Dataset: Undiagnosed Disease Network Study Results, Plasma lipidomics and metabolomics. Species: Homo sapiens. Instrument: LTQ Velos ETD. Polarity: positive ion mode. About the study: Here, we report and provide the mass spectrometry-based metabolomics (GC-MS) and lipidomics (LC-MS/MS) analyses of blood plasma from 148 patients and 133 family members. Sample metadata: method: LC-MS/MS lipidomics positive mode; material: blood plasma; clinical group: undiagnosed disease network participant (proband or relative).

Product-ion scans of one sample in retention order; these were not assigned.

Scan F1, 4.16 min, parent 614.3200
533.725:25.9
529.049:6.3
527.215:72.9
515.723:12.4
453.777:7.1
436.100:5.9
401.207:88.0
255.869:6.2
249.103:6.0
245.092:16.8
227.199:9.8
227.068:100.0
197.057:11.6
154.957:5.7
145.043:7.7
133.085:8.9
127.015:10.7
126.847:6.1
112.099:5.8
105.120:7.3

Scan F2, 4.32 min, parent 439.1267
421.250:3.5
382.988:30.7
313.051:100.0
283.059:6.7
194.965:66.9

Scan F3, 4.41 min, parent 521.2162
504.229:32.3
503.322:100.0
502.460:46.0
490.460:6.1
485.427:19.5
475.185:4.5
467.316:11.6
461.230:13.9
460.278:6.2
457.492:5.5
450.925:9.3
445.385:6.5
423.072:4.5
419.324:10.5
392.467:7.8
391.683:14.9
389.338:5.4
385.210:10.4
359.401:4.4
347.251:91.6
329.323:4.9
321.218:5.1
281.269:4.7
279.228:23.6
265.194:8.8
264.319:16.9
209.119:5.4
189.132:9.1

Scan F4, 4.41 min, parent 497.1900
497.196:85.4
441.133:100.0
440.131:75.7
439.127:13.1
385.070:4.5
384.069:5.2
371.188:47.5
370.185:46.5
369.182:19.2
315.125:19.3
314.123:23.3
313.120:14.0
285.114:5.1
284.112:7.1
283.109:7.1
245.093:3.7
210.061:3.1
209.057:3.9
197.046:22.9
196.045:31.9
195.042:62.1
183.030:4.0
182.029:8.6
181.026:19.0
180.050:3.1
179.047:7.6
165.031:7.6
127.015:8.9

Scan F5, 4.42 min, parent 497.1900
441.034:54.6
440.099:100.0
439.185:25.3
371.156:4.2
370.162:11.2
194.999:3.4

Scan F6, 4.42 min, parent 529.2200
529.220:4.0
403.214:100.0
402.211:14.8
401.208:24.1
247.099:22.2
246.097:23.8
245.093:29.8
243.068:7.7
242.066:9.7
241.062:11.2
229.072:38.7
228.071:42.8
227.068:65.6
199.062:7.7
198.060:7.6
197.057:12.5
191.036:5.4
190.034:9.2
189.031:16.9
179.047:8.3
129.020:16.7
128.019:9.6
127.015:73.5
101.059:3.4

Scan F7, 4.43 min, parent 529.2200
473.141:6.9
472.075:4.1
403.100:100.0
402.145:60.7
401.162:28.2
373.121:3.0
228.971:19.5
227.982:21.7
226.983:42.9
126.885:6.1

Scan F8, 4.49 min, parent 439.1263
383.023:41.7
313.079:99.1
283.100:6.5
259.143:3.2
194.998:100.0
164.999:4.4

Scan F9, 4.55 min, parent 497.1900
497.196:89.9
441.133:100.0
440.131:59.6
439.128:10.1
385.069:5.1
371.188:50.2
370.185:38.2
369.182:17.9
315.125:17.9
314.123:21.2
313.120:13.8
285.114:5.1
284.112:7.5
283.109:5.9
245.093:3.8
228.050:3.0
209.057:3.2
197.046:22.9
196.045:25.8
195.042:53.2
183.030:4.1
182.029:7.5
181.026:18.8
179.047:4.9
165.031:6.1
127.015:7.6

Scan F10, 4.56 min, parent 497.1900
441.052:82.5
440.088:100.0
439.136:22.2
371.139:6.2
370.138:11.0
369.169:3.1
194.949:3.8

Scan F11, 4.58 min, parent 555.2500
543.797:3.2
537.346:5.1
503.042:5.3
497.136:99.4
496.126:100.0
495.117:30.8
493.373:3.3
492.764:19.6
456.990:6.3

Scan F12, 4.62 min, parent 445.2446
436.881:5.1
429.181:100.0
428.193:4.8
427.311:59.9
409.416:12.2
391.242:3.5
385.319:4.1
333.249:3.5
329.261:3.3
202.168:3.2

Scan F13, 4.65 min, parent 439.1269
421.201:3.2
382.981:33.2
313.051:31.0
194.935:100.0
164.874:5.3

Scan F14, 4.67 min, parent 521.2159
512.812:4.8
504.210:13.2
503.463:100.0
502.536:67.6
489.359:12.0
485.428:26.7
484.283:5.8
467.381:12.6
461.057:11.6
459.109:13.7
447.314:6.2
439.227:6.6
428.659:9.1
422.463:7.9
371.070:6.0
365.363:6.5
357.119:5.3
347.246:67.2
329.229:11.1
311.258:8.4
303.235:15.2
297.108:4.7
280.198:5.1
279.218:26.3
277.325:5.0
264.121:23.0
207.157:10.0
175.079:4.9

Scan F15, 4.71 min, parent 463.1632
445.213:5.1
407.018:100.0
350.964:15.0
274.949:29.2
253.053:6.0
245.055:3.8
189.054:3.7

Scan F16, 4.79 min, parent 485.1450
468.305:26.1
467.230:100.0
449.389:6.3
441.285:5.4
440.258:6.1
425.253:5.3
422.905:4.6
419.096:4.3
233.248:3.0

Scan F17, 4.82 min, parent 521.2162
504.488:9.9
503.390:78.4
502.575:35.1
489.342:6.0
487.219:4.7
485.500:22.7
467.407:14.1
463.254:6.2
461.195:11.5
457.365:7.2
431.531:3.5
428.757:6.5
422.884:4.3
373.307:3.1
371.275:3.1
365.353:3.9
347.308:100.0
329.355:11.4
311.311:5.7
279.217:31.4
207.222:14.0
189.208:3.3

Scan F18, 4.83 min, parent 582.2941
495.187:100.0
439.128:82.3
399.132:23.3
382.948:24.2
382.053:26.7
311.678:26.2
222.014:80.3
211.143:24.6
192.917:26.0
162.968:23.5
133.085:79.5
131.082:23.9
122.075:30.5
113.015:20.9
104.107:22.3

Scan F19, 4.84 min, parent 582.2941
573.868:3.0
565.336:3.8
564.326:16.7
563.253:5.2
514.126:3.8
509.193:8.5
503.820:7.0
503.077:22.2
497.395:3.9
495.145:100.0
490.305:6.0
489.367:12.5
488.530:15.2
485.159:10.2
484.323:5.3
481.293:3.8
222.056:6.2

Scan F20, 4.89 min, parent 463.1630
463.164:100.0
407.103:17.2
351.039:6.2
343.131:2.0
275.008:18.4
245.093:1.4
229.099:0.6
189.031:1.1
179.047:9.9
163.015:0.7
161.133:0.6
147.117:3.8
142.948:0.6

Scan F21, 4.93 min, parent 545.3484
532.793:9.5
528.347:21.2
527.427:71.3
526.606:16.2
513.230:28.2
509.345:11.1
507.106:20.7
495.432:17.4
489.240:13.0
488.133:100.0
487.166:33.1
486.074:23.3
485.061:59.5
483.322:9.6
482.376:36.5
479.127:43.7
478.185:61.7
457.468:22.0
453.444:12.2
452.189:11.6
445.313:8.9
437.343:24.0
423.340:17.4
415.206:9.8
413.235:10.9
377.347:13.7
340.983:9.8
309.199:9.4

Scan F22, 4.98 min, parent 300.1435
283.989:18.4
283.205:100.0
282.317:48.7
280.264:4.4
264.820:26.1
258.186:10.8
256.317:6.5
244.007:25.2
242.077:16.5
241.061:4.2
240.301:9.5
225.233:4.6
223.148:10.4
216.765:8.7
214.235:4.8
212.255:10.9
208.173:9.2
189.124:3.9
186.003:4.9
184.020:4.8
177.145:8.5
174.009:5.9
168.128:15.1
166.136:4.9
165.030:5.7
109.080:14.0
85.078:13.7
79.098:13.8

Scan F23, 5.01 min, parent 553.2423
536.390:5.3
535.462:21.5
534.543:5.9
517.346:7.6
495.262:100.0
494.431:6.1
493.259:9.4
482.165:3.6
477.421:4.2
468.234:4.5
459.390:3.5
455.295:3.8
327.186:8.7

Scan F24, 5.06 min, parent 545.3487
545.342:9.0
528.157:3.4
527.321:16.2
513.380:3.8
503.062:3.1
495.239:11.2
488.094:100.0
487.340:7.9
485.110:11.2
482.721:7.2
482.028:6.6
478.392:7.2
472.763:3.4
445.144:3.5

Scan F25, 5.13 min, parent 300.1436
284.088:8.7
283.223:100.0
282.277:73.6
271.290:5.4
266.048:3.7
264.224:17.3
258.185:12.8
256.106:11.6
254.284:4.7
244.257:23.3
241.013:4.5
240.143:24.9
237.219:7.4
236.264:7.0
199.943:5.5
168.114:6.6
166.940:3.7
165.091:4.7
142.096:4.1
123.079:3.4
107.085:3.1
90.089:8.6

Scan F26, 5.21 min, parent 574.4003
563.173:3.5
557.213:5.4
556.361:4.6
539.296:3.1
523.885:3.3
517.576:3.4
507.415:100.0
501.839:11.4
492.246:5.5

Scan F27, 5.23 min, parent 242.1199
237.136:8.4
225.158:46.2
224.096:100.0
214.097:22.3
211.161:5.6
205.989:18.3
200.985:11.8
200.066:24.0
199.077:8.9
184.034:7.9
182.030:61.4
178.161:7.4
169.120:13.9
168.110:5.1
156.034:14.4
155.119:5.2
142.005:3.0
140.042:11.5
136.110:5.6
129.049:5.3
121.971:3.8
114.955:3.7
111.077:9.0
101.015:4.3

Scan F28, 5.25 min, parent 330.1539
313.207:22.9
311.304:7.3
299.018:3.0
298.101:3.2
295.253:3.1
288.095:4.4
272.213:11.3
271.325:3.8
270.018:5.6
269.229:19.1
268.247:42.8
267.153:6.4
258.112:4.9
256.182:3.3
255.139:3.6
245.032:5.7
232.787:3.2
207.152:100.0
187.069:8.1
186.095:14.5
182.888:4.7
175.178:3.7
145.000:4.3

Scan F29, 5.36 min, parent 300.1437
284.066:21.7
283.250:100.0
282.173:90.2
270.220:10.5
268.221:3.2
258.150:21.5
243.264:8.9
240.295:7.7
238.218:3.7
225.863:17.3
212.045:4.6
208.081:3.6
207.261:3.8
200.025:3.4
179.893:5.3
175.153:10.2
165.023:10.7
149.097:9.1
102.084:5.4
100.084:11.2

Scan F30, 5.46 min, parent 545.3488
534.331:4.8
528.247:3.6
527.430:12.0
526.668:7.8
511.317:4.8
509.417:4.7
502.077:7.3
498.220:4.8
487.008:8.3
485.146:7.5
482.218:3.5
479.150:7.4
478.268:100.0
473.395:8.6
469.353:8.0
460.094:11.2
459.083:11.9
446.163:5.1
444.927:17.9
436.446:5.5
425.379:3.6
423.107:4.6
419.404:6.7
415.425:5.6
413.361:4.1
355.422:3.9
252.022:3.5
123.001:3.7

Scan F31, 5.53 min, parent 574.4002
536.932:44.1
493.735:49.1
458.711:49.1
448.101:46.0
424.488:43.7
409.008:53.9
398.396:55.3
335.890:40.9
260.931:45.0
234.911:52.9
186.058:47.9
184.072:74.0
133.086:100.0

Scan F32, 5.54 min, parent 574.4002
557.313:68.8
556.377:95.9
555.288:37.8
542.212:17.4
520.274:10.8
517.559:15.0
516.192:14.4
514.911:18.7
512.516:36.3
511.227:40.8
507.402:100.0
506.182:11.4
501.935:15.7
492.331:14.1
489.170:25.0
487.983:15.8
487.245:11.9
485.192:16.5
482.058:11.4
481.038:61.5
476.295:10.1
473.447:18.6
467.290:13.2
458.552:10.2
453.222:20.0
417.484:10.7
415.171:15.0
387.278:12.1

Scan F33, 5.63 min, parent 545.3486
527.480:98.3
526.385:29.1
516.279:12.8
513.402:15.3
510.398:13.2
488.372:13.0
485.362:34.4
483.406:31.7
478.390:34.5
460.113:21.2
459.144:69.5
446.310:87.5
445.425:100.0
444.509:98.6
436.845:19.2
429.315:17.5
419.207:22.4
415.334:19.9
412.402:20.2
372.029:13.7
359.210:20.8
355.242:12.1
303.329:16.0
276.307:13.7
261.157:24.6
211.265:12.6
186.146:22.7
185.169:17.2

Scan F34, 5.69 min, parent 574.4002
551.332:12.1
436.213:11.1
405.370:12.3
385.860:11.3
373.413:13.4
370.194:11.5
323.997:11.8
222.915:11.0
199.911:11.2
177.112:36.4
146.103:11.4
146.094:10.3
134.004:12.3
133.980:10.2
133.086:100.0
128.969:10.8
124.080:24.5
112.104:10.8
102.067:40.1
91.883:10.9

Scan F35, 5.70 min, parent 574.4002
564.905:6.1
557.277:14.6
556.430:19.8
555.323:14.0
542.317:3.4
524.668:100.0
520.478:55.5
517.912:6.5
516.147:4.8
514.359:4.5
508.116:3.7
507.359:15.9
502.117:3.2
488.560:4.9
487.311:5.1
485.317:3.1
481.153:5.4
477.412:5.3
455.559:4.6
411.216:6.0
396.276:4.3
389.370:10.7
381.276:12.1
351.866:6.2
337.265:3.9
243.061:7.2
221.100:5.5

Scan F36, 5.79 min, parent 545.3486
545.351:25.3
536.720:27.8
528.247:18.8
527.314:100.0
526.354:32.8
525.174:12.5
499.297:11.7
485.191:17.2
484.335:25.0
483.223:21.1
473.467:21.4
471.480:24.1
463.551:11.5
457.335:15.3
447.432:18.7
446.218:30.1
444.993:64.5
435.155:7.9
423.894:7.5
415.144:18.6
369.077:14.6
365.367:17.8
357.151:20.9
342.409:22.1
323.233:9.7
186.053:22.9
185.061:28.0
183.984:12.9

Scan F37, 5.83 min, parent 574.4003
500.857:3.5
431.242:4.1
378.221:3.6
356.954:3.7
221.137:8.0
199.125:4.8
177.112:38.7
171.945:3.4
155.099:4.7
146.094:9.5
145.059:3.3
133.086:100.0
131.071:6.3
124.080:14.8
117.090:5.8
102.067:40.5
95.103:4.3

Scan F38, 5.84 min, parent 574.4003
559.170:9.5
557.392:7.2
556.346:11.8
555.378:5.3
548.271:7.9
524.680:100.0
520.512:61.1
455.261:7.9
444.422:6.1
433.507:5.8
411.688:6.2
410.479:3.3
400.846:5.5
395.954:7.9
381.257:8.5
366.767:5.3
352.031:4.9
337.388:4.7
295.795:3.5
230.167:3.1
199.074:3.3

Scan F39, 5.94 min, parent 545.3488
535.827:15.4
528.089:14.7
527.377:100.0
526.302:40.4
525.188:7.9
503.463:6.6
487.321:7.5
485.164:11.0
484.259:12.5
483.220:4.0
482.262:4.5
471.312:4.8
402.185:6.0
369.179:4.1
363.111:4.2
355.190:5.4
354.196:3.1
353.288:3.5
325.190:3.1
314.182:3.1
291.682:5.0
260.957:25.5
236.868:3.6
186.003:11.5
185.092:6.4
183.982:19.7

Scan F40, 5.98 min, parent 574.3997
565.945:12.9
557.371:58.8
556.352:54.7
555.632:43.3
539.313:12.2
537.312:12.7
528.394:14.5
524.901:100.0
520.582:86.8
519.830:30.9
512.086:15.1
507.697:24.7
488.132:37.1
487.347:74.6
473.959:12.5
466.765:27.4
452.436:22.9
451.533:14.6
441.287:20.6
433.835:15.1
427.284:12.7
422.708:27.5
411.208:21.0
408.477:13.4
389.671:20.3
351.703:11.1
307.198:13.0
177.057:9.4

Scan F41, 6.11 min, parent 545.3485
528.481:12.9
527.370:100.0
524.136:5.1
513.716:6.0
501.746:6.5
499.310:20.9
490.176:13.6
489.189:6.4
487.546:10.0
486.883:12.0
485.231:23.4
484.492:64.1
483.320:11.3
473.311:5.0
471.684:16.2
465.410:9.6
460.213:14.2
433.359:12.3
420.248:8.5
415.327:12.8
385.827:25.0
357.412:16.3
343.375:6.1
329.260:16.3
321.345:6.2
255.182:10.9
249.990:5.7
209.093:17.7

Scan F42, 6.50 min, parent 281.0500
269.220:4.6
267.030:14.6
265.072:4.9
264.229:10.8
263.206:100.0
262.269:5.5
245.235:29.3
239.182:10.2
236.861:5.6
235.279:18.1
223.164:6.5
221.184:7.3
207.097:47.8
206.205:24.7
205.171:10.2
193.120:9.5
190.905:5.7
185.101:5.6
169.103:7.0
165.151:5.9
157.103:7.1
151.015:10.8
150.038:8.9
148.975:9.8
140.924:4.9
139.138:6.8
137.093:4.7
99.035:3.6

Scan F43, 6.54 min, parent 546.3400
546.345:5.8
528.336:3.9
186.077:23.2
185.077:36.3
184.073:100.0
104.107:4.5

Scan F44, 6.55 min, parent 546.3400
529.274:17.7
528.271:100.0
527.318:49.2
526.324:3.5
186.017:20.2
185.000:36.3
184.015:97.3

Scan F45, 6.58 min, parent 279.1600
149.023:100.0

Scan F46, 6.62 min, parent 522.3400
186.077:28.0
185.077:40.8
184.073:100.0

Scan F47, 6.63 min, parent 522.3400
504.297:100.0
503.347:24.1
502.342:3.6
486.372:3.4
485.350:3.5
185.994:24.9
185.021:34.7
184.023:87.4

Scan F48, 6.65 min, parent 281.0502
265.189:4.2
263.220:100.0
245.278:28.1
235.164:6.5
223.117:3.7
211.169:3.4
207.041:26.0
206.233:5.7
205.194:4.0
197.112:5.3
195.193:4.2
193.042:12.3
184.026:4.5
179.818:8.6
155.156:4.1
152.943:5.3
151.025:4.4
145.022:3.7
137.001:4.3
123.083:7.0
119.098:3.2
111.090:3.7
73.098:4.0

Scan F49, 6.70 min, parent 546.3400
546.346:16.6
528.335:8.1
527.333:3.8
186.078:17.8
185.077:34.3
184.073:100.0
105.110:11.8
104.107:40.8

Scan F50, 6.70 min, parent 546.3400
529.302:6.0
528.296:82.5
527.335:100.0
526.471:3.4
186.027:4.7
185.018:11.9
184.021:34.3

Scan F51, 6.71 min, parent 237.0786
223.184:4.9
219.172:100.0
205.177:8.0
191.148:15.2
179.139:11.9
177.042:8.9
173.982:3.0
172.167:3.4
171.162:3.2
159.174:3.8
127.107:5.8
123.081:8.4
122.131:3.4
121.094:13.2
105.096:11.8
104.054:64.5
103.023:5.6
